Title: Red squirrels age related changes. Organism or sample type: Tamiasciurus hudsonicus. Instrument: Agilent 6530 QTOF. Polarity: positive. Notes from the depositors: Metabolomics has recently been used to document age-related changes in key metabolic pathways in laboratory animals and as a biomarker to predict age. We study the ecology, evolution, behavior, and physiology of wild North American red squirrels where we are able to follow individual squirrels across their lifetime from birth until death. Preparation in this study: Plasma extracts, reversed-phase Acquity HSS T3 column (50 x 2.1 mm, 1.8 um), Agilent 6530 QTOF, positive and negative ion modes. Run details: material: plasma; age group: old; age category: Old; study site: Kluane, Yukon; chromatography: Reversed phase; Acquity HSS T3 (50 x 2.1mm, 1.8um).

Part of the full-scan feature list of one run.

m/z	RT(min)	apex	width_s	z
885.552	26.06	3.5e3	8	-
959.738	26.06	3.3e3	13	-
135.926	26.06	2.9e3	15	-
789.837	26.08	9.8e3	16	-
839.880	26.08	6.9e3	4	-
914.991	26.08	6.6e3	17	-
615.651	26.08	6.4e3	4	-
808.818	26.08	6.3e3	18	-
627.702	26.08	3.4e3	2	-
821.866	26.09	9.8e3	5	-
176.967	26.09	5.5e3	17	-
894.829	26.09	5.3e3	6	-
847.972	26.09	4.4e3	4	-
113.976	26.09	4.1e3	20	-
794.811	26.09	3.4e3	7	-
801.884	26.09	3.2e3	5	-
798.858	26.10	1.8e4	10	-
822.868	26.10	1.0e4	8	1
820.850	26.10	9.2e3	7	-
426.884	26.10	8.9e3	6	2
101.961	26.10	6.0e3	17	-
609.150	26.10	2.9e3	17	-
803.854	26.11	4.2e3	4	-
186.998	26.12	1.5e4	17	-
138.976	26.12	3.9e3	17	-
844.861	26.12	3.8e3	7	1
910.806	26.12	3.1e3	3	-
182.985	26.13	5.9e3	17	-
647.494	26.13	4.6e3	6	1
778.788	26.13	6.6e3	11	1
142.995	26.13	5.4e3	17	-
806.868	26.14	7.5e3	3	1
648.757	26.14	5.8e3	6	1
305.071	26.14	2.9e3	15	-
99.965	26.15	1.4e4	17	-
727.761	26.15	6.0e3	17	-
155.011	26.15	3.8e3	17	-
627.717	26.15	3.7e3	3	-
952.016	26.15	3.0e3	17	1
893.980	26.16	1.3e4	17	1
603.665	26.16	8.9e3	5	1
922.275	26.16	7.9e3	17	1
626.768	26.16	4.0e3	5	-
780.802	26.17	1.3e4	8	1
939.020	26.17	4.6e3	17	-
932.019	26.17	4.2e3	6	-
935.019	26.17	3.3e3	10	-
787.834	26.18	7.6e3	19	-
864.896	26.18	6.2e3	8	1
576.714	26.20	1.6e4	5	1
627.704	26.20	3.8e3	3	-
667.840	26.20	3.8e3	5	1
756.797	26.21	1.8e4	10	1
699.697	26.21	7.2e3	5	1
650.740	26.21	6.0e3	7	1
784.802	26.21	4.0e3	11	-
619.688	26.22	1.9e4	5	1
786.826	26.22	1.6e4	18	-
329.301	26.22	1.1e4	6	2
714.645	26.22	6.6e3	7	-
339.351	26.22	5.0e3	6	-
703.705	26.22	4.7e3	3	-
675.629	26.22	4.4e3	7	1
657.658	26.22	4.4e3	7	1
337.336	26.22	4.3e3	5	-
709.691	26.22	3.1e3	5	-
664.761	26.23	1.4e4	7	1
760.794	26.23	6.4e3	17	1
715.661	26.23	3.7e3	4	-
759.787	26.23	3.6e3	17	-
772.832	26.23	1.5e4	10	1
569.508	26.23	9.5e3	6	1
768.796	26.23	4.4e3	7	1
859.885	26.23	3.5e3	13	-
691.711	26.24	7.9e3	5	1
98.957	26.24	3.1e3	17	-
770.814	26.25	8.0e3	7	1
706.764	26.25	6.1e3	6	1
728.761	26.25	4.3e3	17	1
840.885	26.26	1.7e4	10	1
794.822	26.26	4.3e3	10	1
910.812	26.26	2.8e3	13	-
813.900	26.27	5.0e3	7	-
862.877	26.28	6.3e3	8	1
849.932	26.28	4.2e3	17	-
824.853	26.28	1.6e4	8	1
141.000	26.28	1.2e4	17	-
752.763	26.28	9.9e3	6	1
832.894	26.28	6.3e3	5	1
653.651	26.28	5.1e3	6	1
846.991	26.30	8.6e3	18	-
173.975	26.30	7.6e3	17	-
854.960	26.30	3.4e3	17	-
701.734	26.31	1.7e4	19	1
159.992	26.31	6.3e3	17	-
935.017	26.31	3.5e3	11	-
881.997	26.31	3.0e3	17	1
895.999	26.32	6.2e3	17	-
847.985	26.32	5.6e3	15	-
904.001	26.32	4.9e3	17	1
